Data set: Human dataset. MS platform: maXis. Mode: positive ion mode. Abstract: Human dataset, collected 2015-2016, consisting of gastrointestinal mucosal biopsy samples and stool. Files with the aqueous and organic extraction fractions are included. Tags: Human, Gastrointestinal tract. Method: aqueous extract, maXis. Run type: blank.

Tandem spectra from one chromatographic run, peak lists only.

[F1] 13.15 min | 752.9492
MZ=129.0565|INT=28
MZ=540.0023|INT=36
MZ=541.0065|INT=26
MZ=602.0229|INT=50
MZ=622.0288|INT=27
MZ=709.9236|INT=60
MZ=711.9190|INT=42
MZ=727.9377|INT=24
MZ=728.9293|INT=26
MZ=729.9300|INT=100

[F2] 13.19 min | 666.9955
MZ=289.9438|INT=4
MZ=371.9705|INT=4
MZ=540.0036|INT=13
MZ=622.0265|INT=100
MZ=623.0265|INT=14

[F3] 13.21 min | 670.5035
MZ=136.0592|INT=9
MZ=146.0006|INT=9
MZ=152.0604|INT=9
MZ=343.1175|INT=9
MZ=539.9995|INT=24
MZ=566.3484|INT=14
MZ=603.0298|INT=11
MZ=622.0255|INT=100
MZ=623.0270|INT=36
MZ=624.0366|INT=11

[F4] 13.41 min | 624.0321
MZ=477.9873|INT=5
MZ=540.0042|INT=12
MZ=558.0151|INT=4
MZ=622.0289|INT=100

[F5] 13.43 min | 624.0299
MZ=477.9866|INT=5
MZ=540.0037|INT=10
MZ=622.0289|INT=100

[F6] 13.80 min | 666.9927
MZ=136.0789|INT=12
MZ=362.0928|INT=13
MZ=502.9136|INT=12
MZ=540.0003|INT=14
MZ=575.2628|INT=12
MZ=602.0178|INT=13
MZ=622.0239|INT=100
MZ=622.0860|INT=15
MZ=623.0309|INT=20
MZ=638.3990|INT=12

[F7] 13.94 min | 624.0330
MZ=477.9870|INT=5
MZ=540.0049|INT=12
MZ=558.0144|INT=4
MZ=622.0289|INT=100

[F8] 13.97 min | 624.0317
MZ=477.9878|INT=6
MZ=540.0049|INT=13
MZ=558.0148|INT=4
MZ=622.0285|INT=100

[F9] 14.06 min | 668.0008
MZ=110.0731|INT=13
MZ=131.0177|INT=12
MZ=135.0273|INT=12
MZ=228.0914|INT=12
MZ=357.1697|INT=12
MZ=365.8129|INT=12
MZ=540.0038|INT=11
MZ=622.0283|INT=100
MZ=623.0321|INT=33
MZ=644.2534|INT=13

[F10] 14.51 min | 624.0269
MZ=477.9819|INT=5
MZ=539.9995|INT=12
MZ=558.0101|INT=4
MZ=622.0229|INT=100

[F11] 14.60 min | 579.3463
MZ=206.0059|INT=16
MZ=288.8721|INT=13
MZ=301.1367|INT=17
MZ=305.2468|INT=12
MZ=309.2020|INT=13
MZ=339.7497|INT=13
MZ=410.3772|INT=13
MZ=456.0325|INT=14
MZ=475.9197|INT=15
MZ=579.3464|INT=100

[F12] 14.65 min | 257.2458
MZ=102.0899|INT=48
MZ=115.9649|INT=57
MZ=116.9810|INT=66
MZ=117.9585|INT=64
MZ=147.0185|INT=41
MZ=186.9751|INT=51
MZ=192.8707|INT=100
MZ=215.8919|INT=55
MZ=230.8865|INT=50
MZ=233.8982|INT=74

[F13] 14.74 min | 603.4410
MZ=160.9083|INT=7
MZ=165.1110|INT=6
MZ=223.2180|INT=7
MZ=284.8152|INT=6
MZ=284.9594|INT=8
MZ=336.1100|INT=7
MZ=396.7644|INT=8
MZ=507.6671|INT=8
MZ=558.0298|INT=9
MZ=603.4406|INT=100

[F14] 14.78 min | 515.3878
MZ=148.9939|INT=13
MZ=158.0041|INT=14
MZ=232.8740|INT=15
MZ=239.2402|INT=32
MZ=240.2478|INT=19
MZ=257.2480|INT=30
MZ=275.2585|INT=26
MZ=327.1688|INT=17
MZ=361.0677|INT=16
MZ=515.3900|INT=100

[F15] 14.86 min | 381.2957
MZ=118.0173|INT=58
MZ=128.1057|INT=60
MZ=137.1327|INT=91
MZ=153.0048|INT=54
MZ=163.1476|INT=83
MZ=176.9874|INT=57
MZ=179.1385|INT=74
MZ=214.2538|INT=100
MZ=315.8178|INT=66
MZ=338.3371|INT=79

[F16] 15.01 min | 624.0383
MZ=477.9914|INT=5
MZ=540.0100|INT=11
MZ=622.0339|INT=100

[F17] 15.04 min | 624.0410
MZ=475.9981|INT=4
MZ=477.9941|INT=5
MZ=540.0130|INT=13
MZ=558.0222|INT=4
MZ=622.0369|INT=100

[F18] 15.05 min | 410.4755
MZ=178.9603|INT=8
MZ=184.0735|INT=21
MZ=214.2530|INT=13
MZ=242.2868|INT=10
MZ=261.8946|INT=9
MZ=276.0220|INT=9
MZ=299.2072|INT=9
MZ=341.1042|INT=9
MZ=360.1561|INT=8
MZ=410.4753|INT=100

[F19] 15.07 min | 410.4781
MZ=120.9705|INT=9
MZ=140.9866|INT=9
MZ=147.9725|INT=10
MZ=167.0150|INT=10
MZ=169.0326|INT=8
MZ=214.2577|INT=17
MZ=325.1975|INT=9
MZ=330.9582|INT=9
MZ=351.2767|INT=8
MZ=410.4789|INT=100

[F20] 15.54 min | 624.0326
MZ=393.9696|INT=4
MZ=477.9874|INT=7
MZ=540.0040|INT=15
MZ=558.0155|INT=4
MZ=622.0289|INT=100

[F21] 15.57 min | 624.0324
MZ=477.9876|INT=5
MZ=540.0051|INT=12
MZ=558.0153|INT=4
MZ=622.0288|INT=100

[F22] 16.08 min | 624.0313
MZ=477.9870|INT=5
MZ=540.0044|INT=13
MZ=558.0153|INT=5
MZ=622.0284|INT=100

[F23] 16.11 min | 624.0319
MZ=477.9878|INT=5
MZ=540.0046|INT=12
MZ=622.0290|INT=100

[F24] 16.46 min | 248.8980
MZ=107.8570|INT=7
MZ=113.9610|INT=12
MZ=115.9588|INT=100
MZ=128.9010|INT=7
MZ=131.0812|INT=7
MZ=133.9684|INT=54
MZ=148.0879|INT=7
MZ=209.1070|INT=7
MZ=210.9276|INT=9
MZ=235.8715|INT=8

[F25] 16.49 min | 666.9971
MZ=246.0659|INT=4
MZ=393.9685|INT=4
MZ=440.4277|INT=4
MZ=452.6846|INT=4
MZ=477.9825|INT=8
MZ=540.0035|INT=15
MZ=622.0272|INT=100
MZ=623.0315|INT=19

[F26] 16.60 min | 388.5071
MZ=115.9589|INT=100
MZ=133.9685|INT=33
MZ=141.9589|INT=18
MZ=143.9518|INT=21
MZ=229.9217|INT=23
MZ=247.9294|INT=21
MZ=252.9292|INT=17
MZ=327.1757|INT=23
MZ=346.1913|INT=18
MZ=375.9661|INT=19

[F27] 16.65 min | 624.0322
MZ=477.9874|INT=4
MZ=540.0042|INT=11
MZ=622.0289|INT=100

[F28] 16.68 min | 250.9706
MZ=113.9627|INT=8
MZ=115.9592|INT=100
MZ=116.9634|INT=11
MZ=119.9535|INT=8
MZ=131.9728|INT=8
MZ=133.9691|INT=42
MZ=151.9933|INT=9
MZ=175.0358|INT=8
MZ=191.8609|INT=8
MZ=208.8858|INT=7

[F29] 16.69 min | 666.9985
MZ=475.9958|INT=4
MZ=540.0049|INT=10
MZ=622.0266|INT=100
MZ=622.1699|INT=5
MZ=623.0252|INT=21
MZ=624.0249|INT=5

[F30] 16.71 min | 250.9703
MZ=103.0137|INT=7
MZ=113.9637|INT=11
MZ=115.9591|INT=100
MZ=116.9605|INT=15
MZ=133.9711|INT=17
MZ=149.9077|INT=8
MZ=151.9810|INT=10
MZ=170.9559|INT=11
MZ=192.1500|INT=6
MZ=206.9797|INT=7

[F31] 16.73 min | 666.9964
MZ=540.0032|INT=13
MZ=622.0243|INT=100
MZ=623.0290|INT=11

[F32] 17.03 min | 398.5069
MZ=113.9647|INT=14
MZ=115.9593|INT=100
MZ=116.9675|INT=18
MZ=117.9588|INT=15
MZ=131.9755|INT=15
MZ=133.9682|INT=32
MZ=247.9294|INT=12
MZ=291.9382|INT=19
MZ=311.9476|INT=18
MZ=373.9598|INT=16

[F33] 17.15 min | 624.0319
MZ=477.9874|INT=5
MZ=540.0046|INT=12
MZ=622.0292|INT=100

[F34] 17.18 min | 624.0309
MZ=477.9873|INT=5
MZ=540.0038|INT=12
MZ=622.0283|INT=100

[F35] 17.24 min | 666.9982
MZ=395.9807|INT=4
MZ=415.9670|INT=5
MZ=477.9846|INT=6
MZ=539.9982|INT=11
MZ=541.0097|INT=6
MZ=602.0147|INT=9
MZ=622.0241|INT=100
MZ=623.0285|INT=22
MZ=624.0256|INT=7
MZ=666.9924|INT=6

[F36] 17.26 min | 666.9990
MZ=242.9794|INT=5
MZ=332.9324|INT=5
MZ=352.0224|INT=5
MZ=476.0006|INT=8
MZ=540.0028|INT=12
MZ=540.9926|INT=6
MZ=564.5002|INT=5
MZ=622.0284|INT=100
MZ=623.0251|INT=21
MZ=624.0291|INT=5

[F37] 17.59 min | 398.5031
MZ=113.9628|INT=27
MZ=115.9592|INT=100
MZ=133.9696|INT=23
MZ=245.9348|INT=17
MZ=247.9305|INT=24
MZ=285.9497|INT=17
MZ=311.9485|INT=19
MZ=316.9838|INT=17
MZ=331.9504|INT=25
MZ=353.9545|INT=18

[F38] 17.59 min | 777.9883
MZ=102.0517|INT=28
MZ=120.0818|INT=78
MZ=129.0999|INT=100
MZ=130.0630|INT=41
MZ=132.0797|INT=34
MZ=136.0745|INT=39
MZ=159.0900|INT=52
MZ=187.1051|INT=28
MZ=235.1073|INT=33
MZ=416.2567|INT=28

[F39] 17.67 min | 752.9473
MZ=110.0721|INT=28
MZ=120.0793|INT=49
MZ=129.0665|INT=50
MZ=129.1010|INT=100
MZ=141.1019|INT=24
MZ=201.1192|INT=42
MZ=231.0936|INT=25
MZ=240.1334|INT=25
MZ=713.9099|INT=28
MZ=729.9308|INT=42

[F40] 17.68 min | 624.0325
MZ=477.9875|INT=5
MZ=540.0041|INT=12
MZ=622.0286|INT=100

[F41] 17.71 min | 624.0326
MZ=477.9876|INT=5
MZ=540.0045|INT=11
MZ=622.0289|INT=100

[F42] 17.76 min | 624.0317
MZ=477.9881|INT=5
MZ=540.0046|INT=12
MZ=622.0290|INT=100

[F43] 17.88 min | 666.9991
MZ=152.0572|INT=12
MZ=263.0856|INT=12
MZ=311.9511|INT=12
MZ=331.9578|INT=15
MZ=378.2343|INT=12
MZ=473.4164|INT=13
MZ=474.7581|INT=12
MZ=588.1013|INT=16
MZ=622.0269|INT=100
MZ=623.0346|INT=23

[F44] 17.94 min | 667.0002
MZ=158.0392|INT=12
MZ=159.0917|INT=12
MZ=287.9335|INT=11
MZ=343.1471|INT=12
MZ=380.0184|INT=11
MZ=396.8001|INT=19
MZ=620.9705|INT=12
MZ=622.0244|INT=100
MZ=623.0254|INT=15
MZ=647.4959|INT=18

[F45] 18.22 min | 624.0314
MZ=477.9877|INT=6
MZ=540.0046|INT=12
MZ=558.0138|INT=4
MZ=622.0286|INT=100

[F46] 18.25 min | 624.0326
MZ=477.9875|INT=5
MZ=540.0042|INT=11
MZ=558.0148|INT=4
MZ=622.0284|INT=100

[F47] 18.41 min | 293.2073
MZ=115.9634|INT=100
MZ=117.9604|INT=27
MZ=136.0919|INT=13
MZ=149.0548|INT=13
MZ=192.0263|INT=14
MZ=196.9745|INT=13
MZ=211.9453|INT=20
MZ=229.9599|INT=22
MZ=231.9539|INT=15
MZ=243.2493|INT=13

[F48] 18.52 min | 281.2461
MZ=93.0735|INT=7
MZ=97.1070|INT=7
MZ=107.0856|INT=12
MZ=113.9671|INT=6
MZ=121.0291|INT=13
MZ=149.0226|INT=100
MZ=149.1308|INT=9
MZ=150.0279|INT=31
MZ=184.9853|INT=8
MZ=200.0833|INT=7

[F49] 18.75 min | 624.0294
MZ=477.9855|INT=5
MZ=540.0016|INT=12
MZ=558.0116|INT=4
MZ=622.0250|INT=100

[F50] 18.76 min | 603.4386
MZ=120.9717|INT=7
MZ=169.0514|INT=7
MZ=196.0343|INT=7
MZ=288.7386|INT=7
MZ=292.2382|INT=12
MZ=301.1314|INT=17
MZ=339.2641|INT=10
MZ=412.7256|INT=7
MZ=504.6681|INT=8
MZ=603.4382|INT=100

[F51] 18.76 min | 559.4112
MZ=139.9794|INT=7
MZ=157.0329|INT=7
MZ=216.1374|INT=8
MZ=225.9266|INT=8
MZ=231.9335|INT=7
MZ=282.9515|INT=8
MZ=306.2320|INT=7
MZ=321.2403|INT=7
MZ=463.2573|INT=8
MZ=559.4124|INT=100

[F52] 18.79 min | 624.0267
MZ=477.9842|INT=4
MZ=540.0002|INT=11
MZ=622.0244|INT=100

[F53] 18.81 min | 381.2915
MZ=95.0854|INT=51
MZ=107.0831|INT=46
MZ=114.0890|INT=47
MZ=186.2237|INT=47
MZ=214.2563|INT=100
MZ=223.1416|INT=49
MZ=325.0838|INT=47
MZ=338.3427|INT=53
MZ=339.2285|INT=57
MZ=367.1711|INT=52

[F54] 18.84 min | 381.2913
MZ=114.0886|INT=50
MZ=121.0978|INT=51
MZ=135.1147|INT=88
MZ=149.1289|INT=74
MZ=163.1465|INT=49
MZ=177.1614|INT=43
MZ=303.3040|INT=69
MZ=321.3106|INT=45
MZ=338.3315|INT=100
MZ=379.3709|INT=47

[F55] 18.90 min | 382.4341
MZ=113.0992|INT=14
MZ=135.1178|INT=14
MZ=135.1339|INT=24
MZ=149.1291|INT=17
MZ=154.1308|INT=14
MZ=154.9933|INT=14
MZ=215.2511|INT=15
MZ=283.2736|INT=14
MZ=338.3408|INT=22
MZ=382.4325|INT=100

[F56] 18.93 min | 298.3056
MZ=94.1129|INT=9
MZ=107.0636|INT=13
MZ=116.1111|INT=10
MZ=133.1054|INT=9
MZ=134.1058|INT=10
MZ=192.8763|INT=9
MZ=196.8804|INT=9
MZ=257.2612|INT=11
MZ=281.1308|INT=10
MZ=298.3042|INT=100

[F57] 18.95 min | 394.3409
MZ=134.0945|INT=17
MZ=174.9847|INT=3
MZ=184.9805|INT=5
MZ=189.0027|INT=3
MZ=277.0043|INT=3
MZ=322.2548|INT=5
MZ=323.2520|INT=7
MZ=324.2602|INT=3
MZ=337.3333|INT=3
MZ=394.3414|INT=100

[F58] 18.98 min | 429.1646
MZ=131.1127|INT=56
MZ=182.0951|INT=56
MZ=183.0540|INT=59
MZ=190.9006|INT=66
MZ=239.1180|INT=64
MZ=330.8203|INT=70
MZ=371.2490|INT=57
MZ=385.2274|INT=59
MZ=416.1527|INT=100
MZ=426.3161|INT=63

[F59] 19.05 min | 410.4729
MZ=160.9907|INT=9
MZ=184.0791|INT=9
MZ=191.1806|INT=8
MZ=214.2596|INT=12
MZ=240.8826|INT=9
MZ=242.2853|INT=15
MZ=283.1800|INT=9
MZ=369.3681|INT=9
MZ=408.2657|INT=11
MZ=410.4729|INT=100

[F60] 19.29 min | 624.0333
MZ=393.9702|INT=5
MZ=477.9883|INT=6
MZ=540.0051|INT=14
MZ=558.0164|INT=5
MZ=622.0289|INT=100
